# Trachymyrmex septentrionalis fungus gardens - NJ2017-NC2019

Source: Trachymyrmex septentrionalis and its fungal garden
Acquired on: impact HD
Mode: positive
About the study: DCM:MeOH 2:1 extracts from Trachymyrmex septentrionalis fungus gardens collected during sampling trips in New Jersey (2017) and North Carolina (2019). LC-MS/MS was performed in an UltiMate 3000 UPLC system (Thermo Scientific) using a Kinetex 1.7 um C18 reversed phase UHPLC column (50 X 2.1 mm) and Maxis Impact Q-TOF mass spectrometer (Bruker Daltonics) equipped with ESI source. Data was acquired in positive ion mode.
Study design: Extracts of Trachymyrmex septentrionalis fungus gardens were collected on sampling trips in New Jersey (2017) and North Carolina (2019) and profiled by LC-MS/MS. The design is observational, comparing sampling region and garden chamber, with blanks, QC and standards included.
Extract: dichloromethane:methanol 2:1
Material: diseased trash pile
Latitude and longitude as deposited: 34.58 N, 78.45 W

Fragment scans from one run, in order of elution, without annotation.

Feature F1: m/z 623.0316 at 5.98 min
269.9238 41
287.9351 49
289.9320 65
331.9445 90
333.9390 37
351.9502 65
373.9549 40
393.9647 206
413.9701 133
415.9677 113
455.9835 147
457.9803 52
475.9904 210
477.9856 316
478.9838 40
538.2571 60
540.0040 845
541.0079 78
558.0150 235
565.2443 37
623.0319 999

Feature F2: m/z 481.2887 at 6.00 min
69.0368 11
135.0924 11
149.0356 13
159.0950 10
168.0434 22
355.2162 509
356.2188 171
357.2287 23
373.2260 21
374.2343 11
478.3317 58
479.3428 96
481.2882 999

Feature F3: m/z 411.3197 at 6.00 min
69.0362 639
95.0562 803
107.0576 509
119.0606 639
121.0751 511
133.0781 671
145.0775 845
147.0952 709
155.0628 545
157.0784 999
159.0951 620
161.1120 454
171.0970 752
173.0748 683
175.0907 571
183.0966 663
185.1136 641
195.0985 519
199.1301 709
211.1315 661
213.1462 697
251.1666 859
267.1615 498
269.1761 823
323.2237 448
375.2947 484
393.3068 748
411.3199 914

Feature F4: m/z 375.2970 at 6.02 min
81.0392 39
95.0562 39
155.0637 45
157.0784 102
159.0927 37
181.0812 59
183.0984 81
193.0811 44
195.0988 47
196.1047 34
197.1164 71
207.0973 70
208.1062 85
209.1137 108
219.0992 35
221.1170 96
222.1230 56
223.1323 130
225.1461 76
234.1240 87
235.1340 181
236.1368 61
237.1527 39
249.1485 534
250.1557 408
251.1631 117
263.1664 48
375.2972 999

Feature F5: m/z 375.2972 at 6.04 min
81.0395 28
155.0632 50
157.0792 156
171.0955 29
181.0786 31
183.0959 64
193.0820 39
195.0977 139
196.1030 41
197.1148 76
207.1005 50
208.1047 71
209.1161 110
210.1226 59
211.1304 69
220.1103 35
221.1139 30
222.1244 31
223.1308 137
225.1461 93
234.1232 98
235.1342 234
236.1363 37
249.1493 574
250.1561 400
251.1619 161
252.1713 30
375.2952 999

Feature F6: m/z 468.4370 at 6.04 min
84.0500 36
85.0361 43
102.0627 120
109.0736 24
123.0903 34
128.0805 20
277.2061 24
311.2837 547
312.2899 121
328.3100 116
329.3143 28
368.3446 999
369.3467 259
370.3483 33
394.3602 22
429.2693 38
447.2808 55
448.2883 23
453.3321 93
454.3364 26
465.3326 65
466.3349 51
468.4381 502

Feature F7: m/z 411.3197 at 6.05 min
83.0541 544
95.0559 384
104.0425 526
105.0415 444
107.0589 711
119.0595 526
121.0760 578
131.0600 458
135.0926 446
145.0785 377
147.0937 631
157.0800 999
159.0945 648
171.0959 442
173.1112 475
175.0912 429
185.1138 445
197.1136 390
199.1281 902
209.1146 452
211.1292 427
213.1466 531
223.1315 446
241.1781 485
251.1615 568
269.1783 541
393.3062 544
411.3214 523

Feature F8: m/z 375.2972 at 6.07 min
83.0544 60
109.0737 34
157.0787 122
159.0965 67
169.0853 34
181.0805 50
182.0901 47
183.0988 57
197.1114 63
207.0997 86
208.1059 75
209.1165 107
210.1216 71
211.1313 109
220.1012 38
221.1156 49
222.1231 37
223.1310 85
225.1487 126
233.1170 41
235.1309 228
236.1369 56
249.1498 524
250.1558 429
251.1615 230
291.2001 35
319.2245 55
375.2967 999

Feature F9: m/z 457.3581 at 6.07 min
95.0571 144
107.0573 61
109.0735 57
121.0753 97
133.0762 87
135.0928 61
137.1095 83
147.0950 75
149.1102 105
159.0945 62
161.1113 85
175.1270 129
177.0698 55
187.1294 82
189.1435 44
191.1616 50
193.1043 56
203.1617 78
215.1255 100
369.3064 56
403.3289 55
421.3405 417
422.3455 136
437.3361 179
438.3366 59
439.3141 59
439.3511 153
455.3483 999

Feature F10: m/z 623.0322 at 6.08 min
125.9668 46
269.9242 38
287.9355 42
289.9318 82
290.9153 40
331.9450 100
333.9413 51
351.9514 81
353.9450 42
373.9583 51
393.9628 203
395.9613 50
413.9707 124
415.9678 133
455.9832 196
457.9792 51
475.9896 207
477.9855 357
540.0034 959
541.0057 102
558.0157 281
623.0313 999

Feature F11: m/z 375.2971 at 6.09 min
69.0371 101
95.0565 67
107.0593 63
123.0927 54
155.0593 47
157.0791 156
169.0789 52
181.0800 54
182.0866 47
183.0991 174
193.0797 74
194.0898 44
195.0993 75
197.1110 56
209.1145 304
210.1178 52
211.1325 58
221.1170 66
223.1319 138
225.1474 122
234.1202 55
235.1306 220
237.1500 51
249.1498 539
250.1569 597
251.1618 136
373.2510 58
375.2975 999

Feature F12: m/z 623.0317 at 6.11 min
269.9233 54
287.9367 37
289.9323 81
290.9147 48
311.9378 42
329.9472 41
331.9442 130
351.9507 78
353.9482 39
373.9565 41
391.9668 41
393.9637 232
395.9607 55
413.9728 115
415.9683 118
455.9840 182
457.9771 62
475.9891 197
477.9854 361
478.9838 38
540.0045 935
541.0064 96
558.0165 315
623.0318 999

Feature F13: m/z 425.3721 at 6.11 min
81.0385 375
95.0568 501
105.0427 224
107.0586 400
109.0745 768
121.0752 843
123.0909 412
133.0753 388
135.0929 559
137.1083 557
145.0776 202
147.0937 566
149.1093 527
159.0949 221
161.1106 445
163.1264 239
175.1260 222
177.1428 364
187.1289 192
189.0715 380
189.1455 204
191.1605 999
201.1454 306
203.1622 530
205.1763 256
215.1625 320
217.1779 735
407.3650 196

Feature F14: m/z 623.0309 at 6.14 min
289.9323 43
331.9426 90
351.9510 66
353.9474 38
393.9641 177
413.9702 134
415.9663 119
455.9835 149
457.9763 45
475.9909 144
477.9856 313
540.0032 840
541.0070 110
558.0153 282
623.0319 999

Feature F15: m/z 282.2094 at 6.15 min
134.0723 769
135.0749 70
170.0764 16
210.1113 115
211.1181 135
212.1211 23
282.2094 999

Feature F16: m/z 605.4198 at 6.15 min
95.0567 73
107.0582 120
109.0734 113
135.0924 143
147.0951 80
149.1115 66
161.1105 157
163.1289 98
175.1275 73
177.1424 111
189.1467 133
191.1604 999
192.1642 157
203.1626 170
205.1765 167
217.1782 816
218.1817 78
221.1737 62
235.1898 357
295.2166 111
393.3451 154
407.3626 59
411.3556 176
425.3726 307
426.3779 76
589.2412 91
603.4097 74
605.4215 83

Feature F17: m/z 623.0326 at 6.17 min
287.9375 41
289.9299 54
290.9154 41
331.9441 105
351.9514 60
373.9571 43
393.9634 181
413.9713 117
415.9660 110
455.9817 175
457.9784 59
475.9905 179
477.9855 349
540.0035 895
541.0085 85
558.0150 290
623.0309 999

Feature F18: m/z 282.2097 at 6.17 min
134.0721 903
135.0747 62
170.0763 19
210.1099 93
211.1183 118
282.2095 999

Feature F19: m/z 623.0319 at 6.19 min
289.9315 48
331.9444 119
333.9393 36
351.9518 70
373.9550 39
393.9636 183
413.9709 115
415.9683 95
455.9814 149
457.9806 53
475.9904 164
477.9852 320
478.9893 47
540.0038 888
541.0062 79
558.0153 285
561.2484 38
621.2714 96
623.0315 999

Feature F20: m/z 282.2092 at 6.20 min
106.0362 15
134.0723 735
135.0755 60
210.1116 130
211.1177 111
212.1248 26
282.2094 999

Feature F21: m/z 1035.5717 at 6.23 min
259.1567 431
260.1595 177
341.1096 90
449.1752 71
489.2074 153
490.2115 84
528.2695 184
545.2723 80
561.2628 254
593.2714 261
594.2755 92
637.2980 89
676.3575 78
693.3648 149
694.3716 160
709.3615 115
732.4185 84
733.4289 84
766.4224 95
936.5779 114
937.5873 120
969.5725 381
970.5745 335
971.5798 124
1002.5712 642
1003.5767 417
1004.5821 117
1035.5708 999

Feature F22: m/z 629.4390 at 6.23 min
109.0749 15
149.0738 13
161.1087 14
163.1275 19
173.1127 17
175.1268 16
199.1349 14
277.2038 21
293.1993 16
317.2012 105
318.2001 15
333.1932 47
335.2127 151
336.2122 23
337.2611 16
421.1965 13
425.3719 14
439.3525 15
489.3179 40
501.3177 23
512.3489 14
611.4324 31
613.4365 31
626.4120 31
626.4739 35
627.3537 20
627.4286 206
629.4371 999

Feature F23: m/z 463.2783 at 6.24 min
131.0223 15
147.0954 10
161.0760 8
187.0932 9
355.2164 402
356.2197 106
357.2220 13
373.2279 13
463.2773 999

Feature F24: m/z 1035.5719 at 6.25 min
259.1557 340
260.1599 152
489.2022 164
490.2142 84
528.2656 82
545.2731 116
546.2748 95
561.2642 368
593.2694 133
594.2741 122
637.2991 134
693.3605 138
694.3668 184
695.3812 75
709.3618 80
732.4240 84
733.4316 124
751.4366 82
936.5822 121
937.5868 127
969.5760 450
970.5771 263
971.5812 187
1002.5768 729
1003.5790 456
1004.5821 137
1033.7078 99
1035.5732 999

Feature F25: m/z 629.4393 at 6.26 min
95.0569 9
109.0746 11
121.0751 16
140.0464 14
144.0435 11
145.0763 10
165.1086 11
173.1134 16
177.1423 9
184.0510 13
187.1309 10
271.1864 10
293.2032 10
296.2199 13
317.1994 59
333.1935 26
335.2109 146
336.2129 23
489.3206 35
490.3185 9
501.3144 9
529.3515 10
611.4652 10
612.4341 9
626.4047 29
627.3622 18
627.4274 129
629.4389 999

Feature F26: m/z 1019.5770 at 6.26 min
161.1129 64
259.1559 268
260.1613 90
459.2281 80
489.2101 142
506.2468 56
527.2543 51
528.2626 93
545.2738 248
546.2766 73
561.2684 176
591.2526 72
693.3626 185
694.3746 55
749.4464 55
750.4344 119
953.5798 328
954.5872 244
955.5851 86
986.5822 608
987.5779 465
988.5803 102
1016.5403 55
1016.6763 89
1017.5724 53
1017.6824 129
1017.7457 59
1019.5810 999

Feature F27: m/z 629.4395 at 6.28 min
109.0745 23
125.0330 13
147.0949 16
149.1101 16
173.1107 12
191.1611 26
239.0724 13
283.1705 15
289.0974 12
309.2345 12
310.2266 25
315.1846 16
317.1988 132
331.1835 13
333.1960 25
335.2092 161
336.2131 34
337.2282 17
489.3123 42
515.3367 27
609.4114 17
611.4261 22
612.4348 15
626.4084 28
626.5208 21
627.2931 21
627.4232 170
629.4387 999

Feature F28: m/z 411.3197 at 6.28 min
69.0374 28
81.0392 33
95.0567 39
105.0418 35
107.0582 48
119.0587 43
135.0923 36
145.0784 70
147.0575 40
147.0942 37
158.0518 57
161.1115 37
163.1269 37
173.0761 999
174.0805 152
175.0918 270
176.0949 29
187.0923 57
191.0878 868
192.0915 145
201.1121 31
213.1101 61
215.1259 83
227.1277 38
269.1793 35
393.3080 210
394.3132 48
411.3179 97

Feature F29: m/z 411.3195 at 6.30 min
95.0564 29
107.0582 39
109.0741 30
119.0599 31
121.0764 30
135.0934 23
145.0778 63
147.0586 52
155.0626 24
158.0511 42
173.0757 999
174.0798 156
175.0910 240
176.0960 34
187.0934 60
191.0877 963
192.0908 153
199.0939 28
201.1086 24
213.1094 57
214.1142 22
215.1261 77
227.1271 25
231.1219 27
241.1444 34
393.3089 152
394.3127 57
411.3182 81

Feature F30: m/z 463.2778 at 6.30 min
83.0526 12
97.0351 12
123.0917 14
131.0208 13
135.0939 12
140.0466 16
179.0479 11
355.2155 350
356.2191 97
357.2258 30
460.3446 23
461.3119 15
461.3441 18
463.2772 999
